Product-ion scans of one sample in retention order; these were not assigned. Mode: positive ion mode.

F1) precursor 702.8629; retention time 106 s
<mz>90.9770 158.9641 226.9513 294.9384 362.9259 430.9137</mz>
<h>7 14 100 6 19 4</h>

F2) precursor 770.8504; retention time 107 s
<mz>90.9775 158.9637 226.9512 242.9237 294.9390 362.9259 430.9132 746.2354</mz>
<h>6 15 100 2 8 26 14 3</h>

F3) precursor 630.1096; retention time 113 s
<mz>199.9763 253.9865 263.9924 306.0036 318.0029 335.3128 335.3529 346.0333 348.0505 361.9920 364.0084 392.0399 394.0557 438.0446</mz>
<h>9 13 9 29 14 14 9 8 50 16 50 12 100 58</h>

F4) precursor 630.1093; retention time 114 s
<mz>253.9864 263.9921 306.0034 318.0031 335.2238 335.2613 346.0349 348.0485 361.9941 364.0095 392.0430 394.0077 394.0558 438.0441</mz>
<h>11 10 26 9 9 18 9 41 17 54 11 9 100 56</h>

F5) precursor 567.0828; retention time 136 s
<mz>121.0284 218.9764 236.9860 254.9967 278.9983 295.0093 313.0180 320.9856 331.0287 335.2602 338.9978 357.0080 375.0187 393.0298</mz>
<h>11 46 15 10 16 14 11 9 13 9 66 100 83 23</h>

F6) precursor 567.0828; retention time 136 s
<mz>121.0284 218.9765 236.9872 254.9985 278.9970 295.0079 311.0030 313.0194 329.0126 331.0277 338.9977 357.0079 375.0186 393.0282</mz>
<h>13 41 13 8 18 12 7 9 9 11 50 82 100 19</h>

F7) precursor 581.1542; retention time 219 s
<mz>223.0275 241.0375 243.0554 333.0841 335.2052 335.2398 355.0847 367.0842 373.0967 385.0949 403.1069 421.1165 439.1271 535.1469</mz>
<h>7 13 8 9 8 9 21 13 28 42 37 100 18 9</h>

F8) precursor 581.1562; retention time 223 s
<mz>241.0380 243.0536 335.2282 355.0845 367.0845 371.0576 373.0983 383.0578 385.0954 401.0681 403.1065 421.1167 439.1278 535.1491</mz>
<h>14 6 10 22 7 14 27 10 38 18 36 100 17 18</h>

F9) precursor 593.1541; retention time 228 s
<mz>219.0180 237.0273 355.0850 373.0956 385.0963 391.1060 403.1058 421.1165 503.1216 517.1379 521.1343 547.1483 565.1588 593.1550</mz>
<h>11 11 10 100 7 54 39 8 16 94 9 59 7 8</h>

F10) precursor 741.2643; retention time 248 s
<mz>367.1061 385.1174 413.1115</mz>
<h>100 11 23</h>

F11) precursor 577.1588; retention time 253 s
<mz>335.3006 355.0850 373.0956 385.0949 391.1057 401.0885 403.1061 413.0912 419.0954 421.1165 431.1010 457.1167 471.1313 502.3559</mz>
<h>5 5 25 11 40 4 30 4 4 9 100 4 7 4</h>

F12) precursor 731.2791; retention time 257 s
<mz>158.9962 265.0734 283.0849 285.1002 301.0951 325.0952 343.1061 385.1167 403.1268 421.1357 445.1387 551.2191 569.2277 731.2794</mz>
<h>10 19 100 6 21 40 8 56 60 9 9 10 7 19</h>

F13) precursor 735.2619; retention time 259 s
<mz>56.0281 82.9801 143.9957 175.0363 335.2364 335.2724 335.3097 735.2622</mz>
<h>5 7 7 22 12 18 10 100</h>

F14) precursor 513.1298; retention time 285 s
<mz>158.9960 185.0117 200.9841 201.0052 203.0214 219.0168 234.9891 237.0272 307.0988 333.0470 351.0597 369.0691 467.1203 485.1317</mz>
<h>11 66 12 10 28 25 13 18 20 18 100 31 56 26</h>

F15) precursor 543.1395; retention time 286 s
<mz>137.0597 158.9967 185.0122 201.0072 203.0225 219.0177 245.0329 303.1517 314.0970 333.0479 337.1096 351.0605 497.1323 499.2142</mz>
<h>17 29 66 17 31 46 26 9 8 44 15 35 100 14</h>

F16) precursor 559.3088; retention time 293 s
<mz>195.0989 387.1985 397.1205 397.1638 397.2557 559.3087</mz>
<h>8 66 2 4 6 100</h>

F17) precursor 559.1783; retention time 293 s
<mz>73.0248 83.0472 195.0993 272.9796 335.2551 387.1992 397.1183 397.1640 397.2553 559.1839</mz>
<h>1 1 1 1 2 7 11 6 11 100</h>

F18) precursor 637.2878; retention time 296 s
<mz>164.0706 181.0967 261.0870 263.1024 287.1031 305.1133 426.2022 444.2120 450.1648 452.1821 468.1739 470.1881 589.2661 607.2749</mz>
<h>37 27 18 21 19 100 36 27 18 95 27 35 74 33</h>

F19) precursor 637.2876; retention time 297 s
<mz>164.0707 181.0963 191.0813 263.1028 287.1019 305.1128 426.2039 438.2003 444.2130 452.1813 468.1761 470.1915 589.2653 607.2744</mz>
<h>42 23 16 14 14 100 41 14 25 88 22 30 71 32</h>

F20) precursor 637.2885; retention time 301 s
<mz>164.0705 181.0966 263.1028 287.1013 305.1130 307.1291 398.1680 426.2055 444.2104 452.1807 468.1741 470.1916 589.2636 607.2734</mz>
<h>40 25 18 22 100 24 25 55 34 68 40 23 66 30</h>

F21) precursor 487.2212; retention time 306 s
<mz>98.9760 137.0596 144.9811 158.9964 162.9913 177.0063 205.0018 205.1940 219.0174 223.0119 265.0231 283.0047 283.0331 398.8512</mz>
<h>5 5 26 41 22 20 62 4 13 28 100 4 16 4</h>

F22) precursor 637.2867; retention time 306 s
<mz>164.0702 181.0973 191.0818 263.1014 305.1130 398.1708 426.2075 438.2023 444.2135 452.1812 468.1751 470.1937 589.2651 607.2733</mz>
<h>48 31 17 17 100 22 38 15 22 53 25 28 60 33</h>

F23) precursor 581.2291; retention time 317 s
<mz>131.0624 144.9693 158.9971 205.0019 265.0213 335.3058 335.3455 383.1475 415.1794 433.1890 475.1977 581.2334</mz>
<h>4 4 5 4 10 8 10 5 9 30 8 100</h>

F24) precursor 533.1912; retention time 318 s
<mz>82.9077 106.8731 107.0802 198.7968 310.1726 333.7712 335.3095 335.3463 355.1437 364.6888 373.1528 487.1848 505.1937 533.1902</mz>
<h>3 3 3 3 2 3 6 6 14 3 17 100 9 3</h>

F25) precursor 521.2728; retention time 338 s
<mz>131.9817 145.8276 335.3607 359.2181 521.2730</mz>
<h>6 7 23 49 100</h>

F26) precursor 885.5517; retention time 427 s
<mz>119.8901 187.0798 335.4049 495.8940 547.2340 579.2556 606.2439 607.2547 670.5087 746.0505 832.6053 857.5518 885.5520</mz>
<h>3 4 7 4 92 10 22 100 5 7 4 6 9</h>

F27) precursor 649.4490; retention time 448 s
<mz>59.0498 131.1066 177.0883 193.1195 207.0988 223.1300 251.1244 253.1405 269.1716 283.1505 297.1663 299.1825 369.2247</mz>
<h>3 6 95 36 52 100 2 60 8 4 2 8 5</h>

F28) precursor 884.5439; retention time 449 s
<mz>474.2044 517.2243 533.2179 534.2248 545.2178 546.2244 547.2331 562.2568 574.2202 605.2389 606.2462 607.2546 852.5162 884.5435</mz>
<h>3 3 19 9 35 4 10 6 5 36 28 5 7 100</h>

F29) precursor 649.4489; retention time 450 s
<mz>59.0499 131.1066 177.0882 193.1194 207.0987 223.1299 251.1259 253.1404 269.1719 283.1510 297.1663 299.1819 369.2228</mz>
<h>3 5 95 37 55 100 3 59 8 4 3 8 5</h>

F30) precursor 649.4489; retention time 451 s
<mz>59.0499 131.1065 177.0882 193.1195 207.0987 223.1299 251.1241 253.1405 269.1719 283.1508 297.1665 299.1823 339.2145 369.2245</mz>
<h>3 5 99 38 53 100 3 57 8 3 2 8 3 5</h>

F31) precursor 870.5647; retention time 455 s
<mz>459.2169 460.2253 492.2505 519.2387 520.2461 531.2386 533.2542 548.2780 560.2415 591.2599 592.2675 593.2739 838.5373 870.5638</mz>
<h>4 3 3 12 9 13 5 6 2 10 23 3 3 100</h>

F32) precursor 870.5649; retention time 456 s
<mz>459.2168 460.2248 492.2524 519.2386 520.2462 531.2388 533.2547 548.2780 560.2416 591.2598 592.2674 593.2741 838.5381 870.5640</mz>
<h>3 3 3 13 9 12 6 7 2 11 25 3 4 100</h>

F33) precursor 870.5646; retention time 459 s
<mz>459.2175 460.2254 492.2515 519.2383 520.2462 531.2387 533.2545 548.2779 560.2405 591.2598 592.2670 593.2750 838.5364 870.5638</mz>
<h>4 3 3 13 9 13 5 6 2 11 25 4 3 100</h>

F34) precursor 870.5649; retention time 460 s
<mz>459.2176 460.2245 492.2516 519.2387 520.2465 531.2386 533.2543 548.2777 560.2414 591.2596 592.2673 593.2747 838.5386 870.5638</mz>
<h>3 3 3 12 8 12 5 6 2 10 24 4 4 100</h>

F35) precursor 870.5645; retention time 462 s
<mz>459.2173 460.2246 492.2520 519.2383 520.2462 531.2383 533.2534 548.2773 560.2411 591.2593 592.2668 593.2744 838.5395 870.5633</mz>
<h>3 3 3 12 9 13 6 6 2 11 25 4 3 100</h>

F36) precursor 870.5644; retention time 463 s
<mz>459.2173 460.2253 492.2508 519.2385 520.2463 531.2387 533.2542 548.2781 591.2593 592.2671 593.2740 594.2783 838.5371 870.5635</mz>
<h>3 3 2 12 9 13 5 6 11 25 5 2 3 100</h>

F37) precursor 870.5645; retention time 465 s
<mz>459.2179 460.2246 492.2515 519.2386 520.2461 531.2385 533.2540 548.2778 560.2415 591.2598 592.2670 593.2740 838.5383 870.5636</mz>
<h>3 2 3 12 9 13 6 6 2 11 24 4 3 100</h>

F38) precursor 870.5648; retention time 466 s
<mz>459.2172 460.2255 492.2518 519.2385 520.2462 531.2386 533.2540 548.2778 560.2424 591.2592 592.2670 593.2745 838.5352 870.5635</mz>
<h>3 3 3 13 9 13 6 7 2 11 26 4 3 100</h>

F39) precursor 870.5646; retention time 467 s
<mz>459.2172 460.2242 492.2519 519.2385 520.2464 531.2386 533.2540 548.2778 560.2407 591.2595 592.2671 593.2745 838.5383 870.5638</mz>
<h>4 2 3 13 9 12 6 6 2 11 25 4 4 100</h>

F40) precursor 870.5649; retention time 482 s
<mz>459.2171 460.2257 492.2515 519.2387 520.2464 531.2388 533.2545 548.2779 560.2411 591.2597 592.2673 593.2746 838.5377 870.5641</mz>
<h>3 2 3 12 9 12 5 7 2 10 23 3 3 100</h>

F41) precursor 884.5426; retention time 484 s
<mz>474.2038 517.2236 533.2175 534.2247 545.2180 546.2228 547.2335 562.2566 574.2211 605.2390 606.2459 607.2551 852.5174 884.5434</mz>
<h>3 3 18 10 34 4 10 8 4 38 28 4 8 100</h>

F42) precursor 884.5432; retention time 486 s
<mz>474.2036 530.2302 533.2175 534.2245 545.2180 546.2227 547.2335 562.2567 574.2203 605.2390 606.2458 607.2545 852.5162 884.5432</mz>
<h>3 3 18 9 33 3 9 7 4 35 28 5 8 100</h>

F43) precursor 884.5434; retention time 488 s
<mz>517.2233 530.2302 533.2175 534.2247 545.2180 546.2233 547.2337 562.2573 574.2202 605.2390 606.2458 607.2549 852.5162 884.5432</mz>
<h>3 3 19 9 34 3 10 7 4 36 28 4 7 100</h>

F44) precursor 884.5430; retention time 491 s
<mz>474.2039 517.2233 533.2174 534.2247 545.2180 546.2237 547.2335 562.2571 574.2198 605.2390 606.2457 607.2547 852.5167 884.5433</mz>
<h>3 3 17 9 33 3 10 8 4 37 29 5 8 100</h>

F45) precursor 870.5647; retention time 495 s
<mz>459.2170 460.2250 492.2513 519.2385 520.2465 531.2386 533.2540 548.2779 560.2415 591.2596 592.2670 593.2748 838.5380 870.5638</mz>
<h>4 3 3 14 9 14 6 7 2 12 27 4 4 100</h>

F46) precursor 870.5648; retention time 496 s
<mz>459.2170 460.2257 492.2518 519.2386 520.2460 531.2388 533.2543 548.2777 560.2405 591.2598 592.2670 593.2739 838.5374 870.5637</mz>
<h>3 2 3 12 9 12 6 7 2 11 24 4 3 100</h>

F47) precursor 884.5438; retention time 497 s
<mz>474.2044 517.2224 533.2173 534.2245 545.2178 546.2228 547.2338 562.2574 574.2190 605.2388 606.2459 607.2543 852.5178 884.5432</mz>
<h>3 3 18 9 35 4 10 7 4 36 28 5 7 100</h>

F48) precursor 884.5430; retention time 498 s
<mz>517.2236 530.2306 533.2175 534.2245 545.2178 546.2221 547.2338 562.2572 574.2198 605.2389 606.2458 607.2543 852.5182 884.5433</mz>
<h>3 3 19 9 35 4 11 7 5 38 30 5 7 100</h>

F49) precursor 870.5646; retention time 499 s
<mz>459.2183 460.2249 492.2516 519.2387 520.2463 531.2388 533.2537 548.2776 560.2402 591.2595 592.2671 593.2753 838.5365 870.5639</mz>
<h>3 2 3 12 9 13 5 6 2 10 23 3 3 100</h>

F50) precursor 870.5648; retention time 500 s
<mz>459.2171 460.2248 492.2516 519.2384 520.2463 531.2385 533.2545 548.2778 560.2406 591.2596 592.2669 593.2748 838.5367 870.5636</mz>
<h>3 3 3 13 9 12 5 6 2 10 25 3 3 100</h>

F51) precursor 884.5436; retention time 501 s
<mz>474.2043 517.2234 533.2173 534.2243 545.2178 546.2221 547.2334 562.2570 574.2191 605.2389 606.2456 607.2539 852.5158 884.5432</mz>
<h>3 3 18 9 34 3 10 7 5 38 27 5 7 100</h>

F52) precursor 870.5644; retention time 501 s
<mz>459.2180 460.2252 492.2520 519.2388 520.2462 531.2388 533.2540 548.2780 560.2422 591.2600 592.2671 593.2746 838.5389 870.5638</mz>
<h>3 2 3 12 9 12 5 7 2 11 24 3 3 100</h>

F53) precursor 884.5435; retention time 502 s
<mz>474.2034 517.2236 533.2176 534.2243 545.2179 546.2230 547.2333 562.2570 574.2200 605.2390 606.2457 607.2538 852.5168 884.5432</mz>
<h>3 3 17 9 32 3 9 7 4 37 26 4 7 100</h>

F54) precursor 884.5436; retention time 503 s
<mz>474.2044 530.2318 533.2175 534.2247 545.2178 546.2231 547.2337 562.2566 574.2198 605.2390 606.2460 607.2547 852.5183 884.5435</mz>
<h>3 3 17 9 34 3 9 7 4 35 26 4 7 100</h>

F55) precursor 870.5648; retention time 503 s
<mz>459.2176 460.2266 492.2521 519.2388 520.2467 531.2387 533.2544 548.2779 560.2408 591.2596 592.2673 593.2749 838.5387 870.5640</mz>
<h>3 2 3 13 9 12 5 7 2 11 23 3 4 100</h>

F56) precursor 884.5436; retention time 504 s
<mz>474.2041 530.2298 533.2174 534.2247 545.2180 546.2230 547.2338 562.2564 574.2202 605.2388 606.2457 607.2541 852.5170 884.5432</mz>
<h>3 3 16 8 32 3 9 7 4 34 26 4 7 100</h>

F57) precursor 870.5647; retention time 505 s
<mz>459.2172 460.2248 492.2510 519.2387 520.2462 531.2386 533.2540 548.2779 560.2414 591.2599 592.2672 593.2756 838.5376 870.5638</mz>
<h>3 3 3 12 9 12 5 7 2 10 24 3 3 100</h>

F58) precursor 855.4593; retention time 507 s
<mz>264.9686 282.9792 300.9898 313.2731 317.1784 335.2574 341.0208 373.2037 577.2347 595.2452 599.2191 617.2288 618.2610 855.4583</mz>
<h>12 40 23 16 14 17 6 5 100 18 90 11 7 93</h>

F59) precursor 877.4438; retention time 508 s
<mz>95.0858 182.9963 264.9685 282.9796 300.9897 317.1778 335.2575 341.0217 599.2194 617.2321 639.2099 670.4970 746.0603 877.4442</mz>
<h>4 3 5 25 15 17 15 4 100 11 3 3 4 45</h>

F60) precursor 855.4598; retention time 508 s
<mz>201.0075 264.9689 282.9790 300.9897 313.2742 317.1788 335.2571 341.0212 577.2351 595.2451 599.2189 617.2303 618.2602 855.4583</mz>
<h>4 8 28 18 18 11 13 6 80 14 74 13 5 100</h>

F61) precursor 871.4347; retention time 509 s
<mz>298.9521 313.2734 333.1508 335.2576 354.9782 372.9883 407.1876 533.2545 592.2681 593.2772 611.2180 615.1920 633.2028 871.4422</mz>
<h>9 30 43 19 8 24 11 44 40 100 43 26 27 14</h>

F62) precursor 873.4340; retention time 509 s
<mz>313.2731 333.1510 334.1545 335.1562 335.2582 337.2715 372.9882 374.9877 594.2782 595.2881 611.2143 613.2163 617.1976 635.2050</mz>
<h>100 42 28 41 42 26 40 98 52 43 29 55 32 65</h>

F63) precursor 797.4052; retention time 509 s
<mz>226.9395 244.9503 282.9664 311.2591 331.1341 333.1508 335.2578 389.1778 445.1454 463.1523 469.1437 543.1819 571.4735 746.0313</mz>
<h>13 4 17 4 5 100 5 7 5 15 36 4 8 3</h>

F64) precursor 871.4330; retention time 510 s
<mz>198.9688 298.9515 313.2733 333.1506 335.2574 354.9777 372.9881 407.1882 533.2564 592.2691 593.2795 611.2177 615.1923 633.2024</mz>
<h>12 23 65 100 44 20 51 19 20 18 39 44 25 27</h>

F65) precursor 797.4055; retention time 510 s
<mz>226.9404 244.9515 264.9552 282.9671 333.1102 333.1505 335.2566 389.1778 463.1533 469.1435 519.1786 543.1848 571.4729 747.4832</mz>
<h>13 4 3 21 5 100 4 8 18 36 4 4 5 5</h>

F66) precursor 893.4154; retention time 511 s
<mz>126.0516 298.9521 333.1509 335.2587 354.9781 372.9901 407.1873 449.1988 539.2375 562.4877 615.1967 615.2826 633.2009 670.5197</mz>
<h>5 16 100 51 22 34 19 10 6 5 34 7 32 6</h>

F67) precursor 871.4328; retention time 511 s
<mz>298.9519 313.2735 333.1509 335.2575 336.9664 354.9781 372.9883 407.1875 533.2547 592.2665 593.2853 611.2177 615.1929 633.2021</mz>
<h>19 66 100 38 11 22 50 18 11 9 17 39 23 23</h>

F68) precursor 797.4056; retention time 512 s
<mz>95.0853 226.9400 244.9516 282.9665 296.2190 333.1510 335.2595 389.1756 445.1416 463.1541 469.1426 519.1799 571.4699 751.0559</mz>
<h>3 8 4 15 3 100 4 6 5 12 34 7 3 4</h>

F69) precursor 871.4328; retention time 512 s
<mz>262.9311 298.9520 313.2731 333.1508 335.2578 336.9678 354.9789 372.9882 385.2033 407.1884 593.2774 611.2169 615.1899 633.2021</mz>
<h>11 23 66 100 39 13 25 55 10 19 10 46 30 32</h>

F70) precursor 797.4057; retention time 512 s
<mz>99.0383 148.0758 226.9405 282.9664 327.0446 333.1501 336.9544 389.1779 393.9687 463.1555 469.1425 519.1797 571.4734 747.5004</mz>
<h>4 4 10 21 5 100 4 9 4 14 34 6 6 5</h>

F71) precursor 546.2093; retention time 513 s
<mz>113.9639 131.9743 154.9900 193.9203 211.9309 229.9412 234.9469 252.9340 343.1725 361.1826 423.1308 441.1386 464.1565 505.1817</mz>
<h>33 7 18 16 100 13 77 4 10 7 9 34 8 5</h>

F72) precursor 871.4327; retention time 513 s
<mz>198.9684 298.9520 313.2735 333.1505 335.2584 336.9669 354.9781 372.9888 407.1870 533.2542 593.2042 611.2190 615.1926 633.2064</mz>
<h>10 23 61 100 43 15 22 51 17 10 10 44 24 24</h>

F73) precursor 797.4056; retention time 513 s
<mz>226.9402 262.0541 282.9660 294.1406 317.0203 333.1504 368.2148 389.1779 445.1431 463.1520 469.1420 530.2184 646.0086 659.0908</mz>
<h>12 5 18 4 4 100 4 8 4 13 27 4 5 4</h>

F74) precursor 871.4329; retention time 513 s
<mz>198.9690 262.9308 280.9418 298.9519 313.2739 333.1507 335.2569 336.9668 354.9779 372.9884 407.1882 611.2183 615.1922 633.1995</mz>
<h>14 10 8 26 66 100 40 9 19 52 14 41 22 21</h>

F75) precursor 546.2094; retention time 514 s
<mz>113.9638 131.9742 154.9902 193.9204 211.9309 229.9417 234.9469 252.9578 343.1710 361.1837 423.1291 441.1399 464.1555 505.1830</mz>
<h>26 10 18 15 100 17 73 3 10 10 10 32 6 3</h>

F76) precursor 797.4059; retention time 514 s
<mz>82.9093 226.9405 282.9674 333.1510 335.3855 389.1787 445.1463 463.1542 469.1427 519.1839 746.1818</mz>
<h>6 16 17 100 8 7 8 13 34 7 10</h>

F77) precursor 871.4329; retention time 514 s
<mz>198.9681 262.9317 298.9514 313.2734 333.1512 335.2577 336.9667 354.9780 372.9880 407.1878 593.2816 611.2173 615.1910 633.2009</mz>
<h>8 13 22 65 100 38 12 22 51 18 11 38 24 21</h>

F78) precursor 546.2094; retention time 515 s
<mz>113.9638 131.9743 154.9902 193.9198 211.9309 229.9410 234.9468 252.9575 343.1717 361.1808 423.1284 441.1394 464.1552 505.1881</mz>
<h>28 10 16 14 100 11 74 3 11 8 10 31 5 4</h>

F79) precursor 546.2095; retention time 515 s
<mz>113.9639 131.9745 154.9901 193.9202 211.9308 229.9412 234.9467 335.3621 343.1711 361.1823 423.1318 441.1390 464.1549 505.1807</mz>
<h>33 10 19 12 100 15 81 8 11 8 7 34 7 4</h>

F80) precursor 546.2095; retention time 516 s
<mz>113.9638 131.9742 154.9901 193.9202 211.9309 229.9421 234.9467 335.4094 343.1707 361.1827 423.1295 441.1401 464.1565 505.1816</mz>
<h>31 10 16 20 100 15 78 5 12 9 10 30 7 5</h>

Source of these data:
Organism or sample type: Pinus strobus
MS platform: Orbitrap Fusion
This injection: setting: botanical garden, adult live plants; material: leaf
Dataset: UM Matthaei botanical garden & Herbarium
